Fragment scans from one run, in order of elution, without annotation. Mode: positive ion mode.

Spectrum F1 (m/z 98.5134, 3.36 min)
<peaks>
78.000/16
78.064/2
82.997/8
86.007/2
86.942/2
86.966/2
86.982/3
87.005/100
88.006/6
96.011/62
</peaks>

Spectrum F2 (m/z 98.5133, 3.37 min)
<peaks>
77.004/2
78.000/16
82.997/9
84.958/2
86.006/5
87.005/100
87.102/3
88.004/3
88.023/2
88.956/3
91.949/2
94.999/3
95.011/3
96.010/94
97.012/5
</peaks>

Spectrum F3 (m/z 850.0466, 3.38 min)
<peaks>
155.981/12
175.993/13
227.924/9
228.944/8
231.909/10
250.857/10
286.932/10
290.119/8
319.927/8
321.957/14
328.966/8
356.987/10
408.016/9
442.780/14
460.991/8
475.863/12
511.151/14
531.715/8
543.824/11
563.951/9
575.076/9
594.469/12
618.768/8
655.986/15
667.168/11
701.956/8
706.721/14
708.274/11
727.593/9
736.897/9
775.679/8
792.135/10
807.853/8
808.004/100
809.011/16
850.058/22
</peaks>

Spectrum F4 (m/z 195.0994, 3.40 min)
<peaks>
91.939/5
97.063/6
108.960/10
109.939/6
109.959/22
116.948/6
127.972/6
131.000/13
135.016/9
135.046/20
136.048/8
138.067/15
138.959/5
139.076/5
141.973/5
144.025/11
149.955/5
151.040/7
152.936/8
152.951/7
153.948/24
155.945/5
164.986/15
165.984/5
169.966/6
170.919/6
170.964/5
171.960/40
172.976/9
173.988/6
180.136/7
186.888/8
190.962/7
191.007/8
192.982/6
195.099/100
</peaks>

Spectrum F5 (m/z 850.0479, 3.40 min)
<peaks>
141.992/10
167.936/9
175.871/11
223.009/9
228.973/9
233.979/11
291.939/12
299.700/13
319.935/11
321.936/14
336.844/11
339.945/14
359.936/18
426.761/10
441.331/13
563.718/9
580.821/9
621.747/11
631.496/9
643.859/9
644.277/11
653.176/10
655.264/9
656.004/9
659.068/9
660.193/12
675.979/23
683.882/9
686.500/10
713.968/11
718.078/9
725.168/10
786.799/9
808.004/100
809.008/34
850.042/42
</peaks>

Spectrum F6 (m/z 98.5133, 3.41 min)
<peaks>
78.001/15
82.997/4
86.008/5
87.005/100
88.006/4
88.027/6
89.001/2
90.947/4
95.013/11
96.011/83
</peaks>

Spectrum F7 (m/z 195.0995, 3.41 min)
<peaks>
81.070/8
89.061/8
108.961/11
109.959/43
110.960/7
123.080/6
123.105/7
129.014/8
131.009/7
135.044/14
137.100/10
137.960/7
139.076/9
149.016/18
149.968/7
152.949/9
153.948/28
154.025/5
154.939/8
155.980/7
157.019/6
158.023/6
164.949/5
165.949/5
165.988/18
167.021/5
169.947/5
169.966/6
171.958/52
172.976/5
173.023/5
186.893/7
187.024/8
190.139/9
190.958/5
195.098/100
</peaks>

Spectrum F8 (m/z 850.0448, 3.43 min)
<peaks>
225.046/6
227.924/7
229.025/5
244.927/5
245.929/6
258.996/6
319.936/15
337.942/6
351.966/5
366.855/5
416.716/6
455.994/6
457.984/6
466.926/6
485.240/6
492.237/7
498.382/7
520.871/7
561.968/6
584.594/11
622.035/14
644.011/5
674.167/9
677.221/8
693.988/6
703.864/7
714.045/6
716.351/6
760.677/6
762.955/6
771.862/8
777.500/6
807.923/6
807.997/100
808.992/21
850.052/26
</peaks>

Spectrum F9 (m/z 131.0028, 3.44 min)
<peaks>
81.071/31
84.958/63
87.004/30
88.922/23
88.982/33
90.904/90
96.968/29
97.012/26
99.005/27
99.023/23
100.947/24
102.012/23
103.958/20
104.010/26
106.015/60
107.989/38
108.912/29
109.019/34
112.956/30
113.062/29
113.963/100
117.043/33
119.026/29
121.967/88
122.019/71
125.057/34
127.001/21
128.016/32
128.955/22
131.002/75
</peaks>

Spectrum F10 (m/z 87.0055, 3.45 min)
<peaks>
84.519/75
87.004/100
</peaks>

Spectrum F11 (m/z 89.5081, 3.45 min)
<peaks>
78.000/21
81.938/2
86.011/4
87.005/100
88.006/5
</peaks>

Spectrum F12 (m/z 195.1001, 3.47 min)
<peaks>
84.960/10
89.061/9
108.961/11
108.977/8
109.045/8
109.959/33
113.062/8
113.942/8
116.908/10
117.962/8
118.945/9
119.964/8
133.083/10
134.982/8
135.045/43
138.066/18
150.898/8
150.982/9
151.100/12
151.984/10
152.952/9
153.949/56
153.991/9
154.935/7
154.967/13
164.986/27
165.025/10
165.049/8
165.984/9
166.910/8
167.980/10
168.977/8
171.962/64
176.986/9
193.042/8
195.100/100
</peaks>

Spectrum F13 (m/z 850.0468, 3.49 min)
<peaks>
139.986/7
155.984/9
167.937/10
225.109/8
225.933/13
247.930/7
289.944/8
315.943/8
339.938/14
350.956/7
353.118/9
359.943/8
365.429/10
370.727/8
390.900/8
459.675/9
462.271/11
520.661/9
604.359/10
622.032/10
631.523/10
671.011/7
675.679/9
675.842/8
676.989/11
683.214/8
695.980/12
703.181/9
704.728/7
708.657/8
723.283/9
727.232/9
761.959/7
808.001/100
808.992/27
850.055/24
</peaks>

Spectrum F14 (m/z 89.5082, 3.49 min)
<peaks>
78.001/6
79.018/5
81.939/2
82.998/3
86.011/4
87.006/100
88.007/3
</peaks>

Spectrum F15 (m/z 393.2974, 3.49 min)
<peaks>
88.969/15
130.995/12
136.075/12
146.974/13
149.024/11
153.016/11
167.955/10
195.863/15
209.079/31
211.831/10
221.081/10
228.886/14
234.998/12
237.005/12
237.098/11
277.838/10
290.907/13
292.930/13
301.952/10
310.905/10
320.372/12
327.160/10
329.181/12
330.178/12
335.153/12
345.146/13
347.170/10
348.299/10
350.847/16
352.194/13
367.905/11
369.220/11
371.971/10
381.180/10
391.205/10
393.294/100
</peaks>

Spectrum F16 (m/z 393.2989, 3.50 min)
<peaks>
76.052/7
129.071/7
131.000/8
139.927/7
157.019/7
176.892/8
182.872/7
186.916/11
197.083/10
208.881/7
209.120/8
212.916/10
224.887/7
235.037/8
238.796/9
241.019/8
260.986/8
261.897/8
263.805/7
265.831/7
266.985/9
292.956/10
294.940/7
296.856/8
305.055/9
311.165/11
326.906/7
347.189/11
347.857/9
354.858/11
360.016/9
365.195/7
373.211/10
375.025/9
390.200/8
393.297/100
</peaks>

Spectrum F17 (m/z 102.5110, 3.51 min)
<peaks>
79.020/47
84.962/2
88.024/100
89.024/2
91.003/5
92.003/3
97.030/42
100.007/4
100.033/3
</peaks>

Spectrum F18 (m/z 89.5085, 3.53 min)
<peaks>
77.999/11
79.020/3
82.998/6
86.007/6
87.006/100
</peaks>

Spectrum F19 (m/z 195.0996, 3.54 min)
<peaks>
82.074/4
105.964/5
107.962/6
108.076/5
108.963/11
109.960/31
110.074/10
116.967/6
118.966/4
131.007/4
133.089/4
134.905/4
135.044/17
137.964/4
138.067/4
148.052/6
149.040/6
152.951/9
153.948/79
155.970/6
158.074/4
159.084/5
165.991/5
166.022/4
169.944/4
170.944/9
171.087/6
171.958/38
172.957/5
172.992/6
173.983/5
177.002/4
182.981/4
188.921/5
190.001/4
195.100/100
</peaks>

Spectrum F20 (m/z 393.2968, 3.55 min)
<peaks>
155.118/13
160.969/16
174.017/20
186.957/14
205.161/18
212.964/25
214.958/20
221.117/20
254.914/16
262.983/19
270.915/14
272.837/15
275.073/15
276.094/18
279.890/20
288.331/14
296.925/16
306.977/17
308.029/19
311.164/16
313.022/14
318.866/16
329.174/17
330.080/14
331.185/14
332.121/17
336.933/23
337.075/14
340.929/16
341.943/22
347.191/18
348.718/23
349.036/20
362.117/14
362.921/19
393.295/100
</peaks>

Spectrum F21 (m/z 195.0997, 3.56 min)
<peaks>
99.080/4
100.079/4
108.962/14
109.960/30
123.042/10
125.992/4
127.968/3
132.905/7
134.961/4
135.046/6
136.049/4
137.063/4
138.070/13
140.954/5
146.976/4
148.987/3
151.021/4
152.955/9
153.055/6
153.950/30
159.970/4
164.993/4
165.992/8
166.935/6
166.985/8
169.889/4
170.939/5
171.960/31
172.946/4
172.968/3
172.982/5
177.107/4
178.944/6
189.973/11
191.999/4
195.097/100
</peaks>

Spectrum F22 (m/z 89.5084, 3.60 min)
<peaks>
77.999/17
82.996/7
86.009/4
86.980/3
87.005/100
</peaks>

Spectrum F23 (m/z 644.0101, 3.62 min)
<peaks>
138.907/8
243.040/9
269.969/9
272.934/10
283.149/10
284.937/11
288.983/10
306.803/9
313.217/9
331.049/9
381.050/10
399.884/10
441.836/10
446.339/14
454.960/10
462.368/11
463.488/9
464.359/12
466.435/14
476.855/10
477.025/10
509.804/11
510.834/9
518.303/10
519.433/9
528.180/9
540.309/12
548.028/10
558.510/10
562.803/16
570.142/9
589.543/9
617.738/11
640.980/13
642.440/9
644.014/100
</peaks>

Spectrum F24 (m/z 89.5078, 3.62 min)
<peaks>
78.000/9
87.006/100
87.029/4
88.003/3
</peaks>

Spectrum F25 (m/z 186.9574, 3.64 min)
<peaks>
84.063/16
89.038/16
97.969/32
105.937/47
109.042/16
109.066/78
112.990/17
113.962/26
116.955/17
118.975/18
119.976/37
123.082/18
127.077/23
128.951/72
133.962/18
134.956/18
141.960/27
145.108/16
145.927/65
146.111/18
146.973/20
149.132/21
159.967/32
162.970/18
163.009/16
163.114/48
163.924/20
163.943/100
164.120/16
164.943/17
164.986/51
169.087/29
175.988/16
180.996/27
181.953/83
182.949/18
</peaks>

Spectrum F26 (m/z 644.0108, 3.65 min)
<peaks>
125.053/12
187.956/11
242.985/10
312.943/11
316.946/9
325.949/12
328.756/11
347.796/11
381.695/11
394.298/12
395.322/12
399.019/9
405.927/14
412.921/13
431.089/17
437.127/16
439.267/14
444.388/13
445.023/16
457.384/11
473.710/10
474.457/12
476.237/10
491.457/13
507.924/15
511.918/19
512.933/11
521.818/11
542.228/11
554.413/16
554.819/11
557.878/10
559.837/10
572.137/10
573.812/11
644.010/100
</peaks>

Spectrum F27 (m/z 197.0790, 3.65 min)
<peaks>
83.011/13
85.926/10
109.960/8
112.924/11
113.909/10
113.966/30
123.041/18
123.117/11
125.023/13
125.964/12
125.986/8
131.951/7
132.906/8
136.909/13
139.073/9
140.960/9
143.965/11
152.972/15
155.001/10
155.948/8
156.064/14
156.971/11
157.988/10
158.008/8
160.911/17
166.991/10
167.033/13
172.953/15
172.979/22
173.988/10
174.991/8
176.974/8
177.009/8
179.109/13
191.003/12
197.081/100
</peaks>

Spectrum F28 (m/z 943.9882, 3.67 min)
<peaks>
152.931/25
158.932/18
287.902/19
328.405/20
339.843/18
369.388/14
425.790/12
486.909/20
501.736/13
509.707/18
523.944/14
528.369/16
550.432/20
555.601/12
563.813/13
599.863/19
618.499/14
622.031/72
645.022/14
646.929/15
654.805/13
665.339/12
684.246/13
690.759/19
740.919/13
758.572/15
759.730/16
768.710/13
775.668/15
777.603/16
778.013/14
778.777/19
781.659/16
841.006/19
922.015/36
943.986/100
</peaks>

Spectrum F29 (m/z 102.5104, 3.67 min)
<peaks>
79.020/28
80.020/3
84.959/2
88.024/100
89.022/2
91.003/2
97.030/28
99.024/5
</peaks>

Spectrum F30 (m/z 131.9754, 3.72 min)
<peaks>
75.011/28
80.995/14
82.931/14
84.019/16
84.964/11
85.945/25
88.017/11
89.004/22
89.939/28
90.904/57
90.949/13
93.020/24
99.003/30
99.947/16
103.951/22
104.012/23
106.029/20
109.032/14
110.014/12
112.028/29
113.964/100
116.970/11
116.996/13
118.909/25
121.968/42
122.022/37
125.972/15
126.932/13
129.032/13
131.979/38
</peaks>

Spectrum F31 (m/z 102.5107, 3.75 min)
<peaks>
79.019/50
85.030/2
88.025/100
89.027/5
97.030/68
98.031/2
100.034/2
</peaks>

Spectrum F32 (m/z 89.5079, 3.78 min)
<peaks>
77.999/18
82.999/4
86.008/9
87.005/100
</peaks>

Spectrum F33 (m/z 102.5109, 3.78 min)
<peaks>
79.019/65
81.997/4
85.066/4
88.024/100
91.026/4
91.949/3
95.048/3
97.030/57
</peaks>

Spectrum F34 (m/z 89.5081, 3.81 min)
<peaks>
78.000/13
82.998/7
86.008/4
87.005/100
88.006/4
</peaks>

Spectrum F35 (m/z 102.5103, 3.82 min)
<peaks>
79.020/42
79.114/3
88.004/4
88.025/100
90.950/2
91.002/6
92.000/5
95.037/4
97.030/29
98.031/3
101.006/2
</peaks>

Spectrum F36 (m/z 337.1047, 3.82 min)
<peaks>
131.003/28
136.905/9
151.023/11
164.967/8
166.878/20
169.017/9
174.941/7
187.032/8
187.979/11
190.965/7
193.079/11
195.099/9
200.883/10
202.890/12
214.914/8
228.883/10
231.061/10
233.055/8
246.898/8
247.062/10
257.818/11
257.841/7
258.852/10
259.901/11
263.002/10
271.865/9
272.862/10
289.967/13
293.982/15
302.976/12
305.958/9
306.880/15
308.159/11
309.133/8
314.206/8
337.109/100
</peaks>

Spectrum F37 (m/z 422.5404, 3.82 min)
<peaks>
82.983/19
121.101/20
131.001/34
149.014/37
151.008/19
167.027/22
193.089/20
195.088/23
198.053/17
199.882/18
218.824/17
244.887/20
245.070/19
267.950/20
269.143/22
281.156/22
290.925/19
290.980/19
303.080/20
313.128/20
325.160/17
329.201/19
331.955/16
342.034/21
342.869/19
346.927/17
356.191/20
374.065/21
374.373/23
375.202/19
377.017/100
382.967/19
386.034/18
397.010/19
415.972/16
419.187/19
</peaks>

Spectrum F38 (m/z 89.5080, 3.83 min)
<peaks>
78.001/9
82.998/3
86.007/6
87.005/100
</peaks>

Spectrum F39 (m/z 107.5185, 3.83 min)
<peaks>
76.005/14
80.995/15
82.982/17
84.017/67
85.010/19
86.008/38
87.005/62
88.950/5
93.022/100
95.014/40
96.010/36
98.015/13
98.954/14
102.026/14
105.015/21
</peaks>

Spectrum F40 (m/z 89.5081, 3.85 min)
<peaks>
78.000/17
82.998/2
86.008/4
87.005/100
88.006/3
</peaks>

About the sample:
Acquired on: maXis 4G
Study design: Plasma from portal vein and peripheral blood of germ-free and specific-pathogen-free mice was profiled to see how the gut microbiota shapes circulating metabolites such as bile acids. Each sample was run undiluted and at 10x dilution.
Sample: run type: blank
Data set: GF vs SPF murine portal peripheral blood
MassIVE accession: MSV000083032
